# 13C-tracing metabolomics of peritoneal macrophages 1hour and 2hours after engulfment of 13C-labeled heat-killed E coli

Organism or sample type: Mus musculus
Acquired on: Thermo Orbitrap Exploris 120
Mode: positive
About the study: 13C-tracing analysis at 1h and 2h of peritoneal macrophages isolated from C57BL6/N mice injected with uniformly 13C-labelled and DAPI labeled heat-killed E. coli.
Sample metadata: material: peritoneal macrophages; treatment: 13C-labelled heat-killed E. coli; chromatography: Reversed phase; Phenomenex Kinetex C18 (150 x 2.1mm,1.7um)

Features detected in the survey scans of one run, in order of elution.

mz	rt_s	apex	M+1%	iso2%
70.012	2	2.6e5	-	-
105.520	2	5.6e4	-	-
101.011	2	5.4e4	-	-
119.536	3	2.0e5	-	-
77.999	3	6.8e5	-	-
115.964	3	1.5e5	-	-
111.020	4	1.3e6	-	-
119.029	4	5.5e4	-	-
156.991	4	1.1e5	-	-
90.507	4	4.1e5	-	-
98.016	4	5.0e4	-	-
68.994	5	3.5e5	-	-
112.520	5	5.3e4	-	-
89.008	5	1.2e5	-	-
68.993	6	3.1e5	-	-
70.013	6	3.0e5	-	-
87.004	7	8.1e5	-	-
181.996	7	1.1e5	-	-
159.969	7	1.1e6	-	-
90.507	7	4.9e5	-	-
154.990	7	1.1e6	-	-
101.012	8	6.4e4	-	-
115.964	8	1.8e5	-	-
143.959	8	8.2e4	-	-
81.521	8	9.0e5	-	-
118.528	9	4.4e5	-	-
141.114	9	3.2e5	-	-
98.016	9	4.6e4	-	-
202.078	9	8.8e5	-	-
90.507	9	5.4e5	-	-
115.964	9	1.9e5	-	-
161.970	9	9.3e4	-	-
143.959	9	8.5e4	-	-
77.999	10	5.8e5	-	-
181.996	10	9.1e4	-	-
112.520	10	6.5e4	-	-
118.528	11	4.5e5	-	-
176.972	11	3.3e5	-	-
119.029	11	4.9e4	-	-
159.969	11	1.1e6	-	-
119.528	11	9.8e4	-	-
100.014	11	1.8e5	-	-
101.011	11	7.2e4	-	-
154.990	12	1.1e6	-	-
112.018	12	7.2e5	-	-
181.996	12	1.1e5	-	-
112.520	12	6.4e4	-	-
90.507	13	6.2e5	-	-
97.515	13	8.4e5	-	-
87.004	13	8.3e5	-	-
70.013	13	3.2e5	-	-
118.528	13	4.5e5	-	-
143.959	13	1.1e5	-	-
100.510	14	1.2e6	-	-
186.956	14	5.9e5	-	-
100.014	14	1.8e5	-	-
78.999	14	7.1e4	-	-
184.986	14	5.2e5	-	-
70.013	14	2.4e5	-	-
156.991	14	1.4e5	-	-
112.520	15	7.0e4	-	-
115.964	15	2.1e5	-	-
161.970	15	9.0e4	-	-
181.996	15	8.9e4	-	-
176.972	16	3.9e5	-	-
158.003	16	3.2e5	-	-
115.964	16	1.8e5	-	-
133.975	16	5.1e4	-	-
143.959	17	8.3e4	-	-
176.972	17	4.2e5	4	-
161.970	17	9.8e4	-	-
149.956	17	7.7e4	-	-
88.004	17	5.5e4	-	-
186.956	17	6.5e5	-	-
159.969	17	1.1e6	-	-
112.018	17	7.3e5	-	-
70.013	18	2.8e5	-	-
90.507	18	5.9e5	-	-
112.520	18	7.0e4	-	-
82.022	18	4.7e4	-	-
105.520	18	4.8e4	-	-
115.076	18	4.6e4	-	-
81.521	19	8.1e5	-	-
143.959	19	9.4e4	-	-
176.972	19	4.5e5	-	-
91.505	19	2.2e5	-	-
156.991	19	1.2e5	-	-
241.884	19	8.7e4	-	-
77.999	20	5.6e5	-	-
101.011	20	7.1e4	-	-
70.013	20	3.2e5	-	-
186.956	20	6.9e5	-	-
81.521	20	7.6e5	-	-
90.507	21	6.2e5	-	-
118.528	21	4.5e5	-	-
70.012	21	2.5e5	-	-
282.910	22	1.3e5	14	-
81.521	22	7.7e5	-	-
181.996	23	9.3e4	-	-
100.510	23	1.1e6	-	-
112.520	23	6.8e4	-	-
119.029	23	4.8e4	-	-
259.894	23	6.7e4	-	-
186.956	23	6.9e5	5	-
81.521	24	8.5e5	-	-
146.961	24	5.9e4	-	-
155.003	24	6.1e4	-	-
77.999	24	5.5e5	-	-
195.993	24	2.6e5	-	-
115.964	24	2.0e5	-	-
119.029	24	7.1e4	-	-
114.972	25	4.6e4	-	-
148.977	25	2.3e5	-	-
303.884	25	7.6e4	-	-
78.999	25	6.1e4	-	-
161.970	25	8.0e4	-	-
101.012	25	6.8e4	-	-
141.114	26	3.1e5	-	-
181.996	26	9.7e4	-	-
112.520	26	8.1e4	-	-
68.994	26	3.1e5	-	-
176.972	26	4.9e5	-	-
91.505	26	1.8e5	-	-
112.520	27	4.5e4	-	-
143.959	28	8.6e4	-	-
90.507	28	5.3e5	-	-
156.966	28	1.4e5	-	-
204.967	28	1.0e5	-	-
181.996	28	8.2e4	-	-
101.012	28	7.1e4	-	-
184.961	28	5.1e4	-	-
201.008	28	2.9e5	-	-
199.988	28	2.9e5	8	-
115.964	28	1.8e5	-	-
202.078	29	8.4e5	-	-
130.967	29	2.3e5	-	-
236.939	29	5.7e4	-	-
100.510	29	9.4e5	-	-
68.993	29	2.7e5	-	-
101.012	29	7.5e4	-	-
143.959	29	7.5e4	-	-
176.972	29	4.9e5	-	-
195.993	29	2.5e5	-	-
202.078	30	8.3e5	-	-
97.515	30	7.6e5	3	3
186.956	30	7.5e5	-	-
90.507	30	5.1e5	-	-
88.509	30	4.3e5	5	3
304.892	30	1.1e5	-	-
219.019	30	5.2e4	-	-
70.013	30	2.9e5	-	-
81.521	31	7.1e5	-	-
118.528	31	4.1e5	-	-
171.993	31	3.3e5	-	-
159.962	31	5.1e4	-	-
82.537	31	8.5e5	-	-
90.507	31	5.2e5	-	-
184.986	31	4.5e5	-	-
112.520	31	5.1e4	-	-
119.029	31	4.7e4	-	-
176.972	32	4.6e5	-	-
159.965	32	8.1e4	-	-
79.018	32	1.3e6	-	-
70.013	32	9.4e5	-	-
94.045	32	7.8e5	-	-
167.013	32	5.9e5	-	-
128.019	32	2.6e5	-	-
74.032	32	8.2e4	-	-
271.917	32	1.8e5	-	-
91.505	32	1.8e5	-	-
110.009	33	4.5e5	10	15
74.032	33	3.3e5	-	-
102.553	33	3.3e5	-	-
91.025	33	1.7e5	-	-
255.939	33	8.9e4	-	-
243.922	33	8.3e4	-	-
72.009	33	8.2e4	-	-
250.961	33	8.0e4	-	-
260.924	33	7.7e4	-	-
111.043	33	7.1e4	-	-
71.529	33	7.1e4	-	-
248.901	33	5.8e4	-	-
103.051	33	5.2e4	-	-
143.997	33	1.3e6	3	-
71.029	33	1.0e6	-	-
88.023	33	8.2e5	-	-
128.019	33	7.5e5	12	13
83.039	33	6.2e5	-	-
123.040	33	5.4e5	12	15
95.044	33	5.4e5	-	-
82.022	33	5.0e5	-	-
111.550	33	4.0e5	-	-
94.546	33	4.0e5	-	-
74.531	33	3.3e5	-	-
91.543	33	2.9e5	-	-
239.967	33	2.7e5	-	-
94.547	33	2.6e5	-	-
235.000	33	2.6e5	-	-
152.036	33	2.3e5	-	-
255.944	33	2.2e5	-	-
99.034	33	2.1e5	-	-
103.561	33	2.0e5	-	-
169.046	33	1.5e5	-	-
70.514	33	1.4e5	-	-
79.520	33	1.3e5	-	-
90.028	33	1.2e5	-	-
104.031	33	1.1e5	-	-
100.042	33	1.1e5	-	-
185.023	33	1.1e5	-	-
242.000	33	1.1e5	-	-
139.018	33	9.1e4	-	-
225.912	33	9.1e4	-	-
162.007	33	8.5e4	-	-
146.030	33	8.1e4	-	-
272.942	33	6.9e4	-	-
214.918	33	6.9e4	-	-
265.016	33	6.8e4	-	-
244.947	33	6.7e4	-	-
273.955	33	5.9e4	-	-
122.547	33	5.8e4	-	-
266.938	33	5.5e4	-	-
171.006	33	5.5e4	-	-
102.970	33	5.5e4	-	-
184.028	33	5.4e4	-	-
97.534	33	5.0e4	-	-
95.546	33	4.9e4	-	-
216.951	33	4.7e4	-	-
92.541	33	4.5e4	-	-
110.542	33	6.2e5	-	-
102.536	33	4.4e5	-	-
111.039	33	3.7e5	-	-
97.992	33	2.6e5	-	-
84.960	33	2.6e5	-	-
104.542	33	1.7e5	-	-
257.977	33	1.4e5	-	-
100.033	33	1.3e5	-	-
232.928	33	1.3e5	-	-
91.524	33	1.2e5	-	-
74.033	33	1.2e5	-	-
141.051	33	9.4e4	-	-
72.028	33	8.6e4	-	-
129.979	33	8.4e4	-	-
82.014	33	8.0e4	-	-
253.011	33	7.4e4	-	-
81.014	33	6.4e4	-	-
211.984	33	6.0e4	-	-
136.008	33	4.9e4	-	-
114.103	33	4.6e4	-	-
91.028	33	1.3e6	-	-
100.025	33	1.1e5	-	-
95.061	33	8.9e4	-	-
94.544	33	6.9e4	-	-
101.528	33	6.1e4	-	-
111.043	33	6.1e4	-	-
102.533	33	5.8e4	-	-
131.129	34	3.9e5	-	-
147.113	34	3.0e5	-	-
146.165	34	1.4e5	-	-
136.146	34	1.1e5	-	-
133.097	34	7.9e4	-	-
188.176	34	7.4e4	-	-
130.086	34	4.9e4	-	-
80.050	34	4.6e4	-	-
152.947	34	3.9e5	-	-
170.958	34	1.0e5	-	-
134.069	34	9.0e4	-	-
193.974	34	7.6e4	-	-
220.935	34	9.2e5	-	-
356.909	34	6.8e5	-	-
424.897	34	6.6e5	-	-
175.119	34	5.9e5	-	-
272.944	34	4.8e5	-	-
492.884	34	4.8e5	-	-
560.872	34	4.2e5	-	-
696.847	34	3.0e5	-	-
340.932	34	2.8e5	-	-
408.919	34	2.7e5	-	-
204.957	34	2.3e5	-	-
253.910	34	1.6e5	-	-
304.895	34	1.4e5	-	-
225.915	34	9.5e4	-	-
275.891	34	9.5e4	-	-
349.892	34	8.7e4	-	-
816.844	34	7.5e4	-	-
274.942	34	5.3e4	-	-
78.096	34	4.1e5	-	-
628.859	34	3.5e5	-	-
699.855	34	2.5e5	-	-
764.834	34	2.3e5	-	-
733.849	34	2.3e5	-	-
631.868	34	2.2e5	-	-
801.836	34	2.1e5	-	-
665.862	34	2.1e5	-	-
476.907	34	2.1e5	-	-
544.894	34	1.8e5	-	-
835.830	34	1.8e5	-	-
832.822	34	1.7e5	-	-
612.882	34	1.4e5	-	-
869.823	34	1.3e5	-	-
748.857	34	1.3e5	-	-
900.810	34	1.2e5	-	-
680.869	34	1.2e5	-	-
937.811	34	1.0e5	-	-
707.842	34	1.0e5	-	-
903.817	34	9.8e4	-	-
725.860	34	9.6e4	-	-
306.895	34	9.6e4	-	-
809.823	34	9.0e4	-	-
691.867	34	8.3e4	-	-
372.883	34	7.4e4	-	-
775.829	34	7.3e4	-	-
673.848	34	6.2e4	-	-
666.363	34	6.1e4	-	-
576.845	34	5.9e4	-	-
374.882	34	5.7e4	-	-
870.325	34	5.3e4	-	-
177.061	34	4.8e4	-	-
479.854	34	4.5e4	-	-
767.842	35	2.1e5	-	-
741.836	35	1.4e5	-	-
193.131	35	1.2e5	-	-
843.816	35	8.5e4	-	-
914.813	35	1.3e6	-	-
703.365	35	1.3e6	125	-
669.372	35	1.3e6	46	-
771.353	35	1.1e6	138	-
175.119	35	1.1e6	-	-
805.347	35	1.1e6	59	-
635.378	35	1.0e6	-	-
839.340	35	1.0e6	138	-
608.869	35	9.7e5	-	-
907.328	35	9.2e5	98	-
70.542	35	9.2e5	-	-
873.334	35	8.8e5	15	-
219.083	35	7.0e5	-	-
711.352	35	6.7e5	65	-
745.346	35	6.3e5	71	-
677.358	35	5.7e5	83	-
779.340	35	5.5e5	-	-
813.334	35	5.5e5	77	-
601.384	35	5.5e5	49	-
820.819	35	5.5e5	-	-
847.327	35	5.4e5	-	-
881.321	35	4.9e5	-	-
93.205	35	4.7e5	-	-
189.160	35	4.5e5	-	-
643.365	35	3.8e5	74	-
425.215	35	3.7e5	-	-
74.319	35	3.1e5	-	-
197.101	35	3.1e5	-	-
949.308	35	3.0e5	-	-
719.340	35	1.6e5	-	-
156.042	35	1.5e5	-	-
66.765	35	1.4e5	-	-
96.982	35	1.4e5	-	-
301.075	35	1.4e5	-	-
185.115	35	9.5e4	-	-
122.058	35	7.1e4	-	-
174.938	35	1.2e6	-	-
922.800	35	1.0e6	-	-
752.832	35	9.1e5	-	-
684.844	35	8.4e5	-	-
106.951	35	7.3e5	-	-
888.806	35	6.0e5	-	-
462.862	35	3.1e5	-	-
394.874	35	2.8e5	-	-
787.327	35	2.1e5	-	-
598.837	35	2.0e5	-	-
365.194	35	1.7e5	-	-
326.887	35	1.3e5	-	-
240.967	35	1.3e5	-	-
788.825	35	1.1e5	-	-
651.352	35	9.1e4	-	-
156.077	35	8.9e4	-	-
283.070	36	8.5e5	-	-
208.891	36	1.3e6	-	-
261.088	36	1.2e6	-	-
244.871	36	6.3e5	-	-
148.935	36	5.2e5	-	-
206.055	36	3.6e5	-	-
185.990	36	3.4e5	-	-
207.972	36	3.4e5	-	-
164.008	36	3.2e5	-	-
186.912	36	1.5e5	-	-
398.762	36	1.3e6	-	-
316.776	36	1.2e6	-	-
312.782	36	1.2e6	-	-
396.765	36	1.0e6	-	-
96.922	36	9.7e5	-	-
184.073	36	9.1e5	-	-
148.004	36	8.7e5	-	-
514.679	36	7.5e5	-	-
454.723	36	7.3e5	-	-
458.717	36	7.0e5	-	-
200.859	36	4.3e5	-	-
272.795	36	4.2e5	-	-
382.767	36	3.4e5	-	-
414.736	36	2.8e5	-	-
178.009	36	2.7e5	-	-
142.026	36	2.6e5	-	-
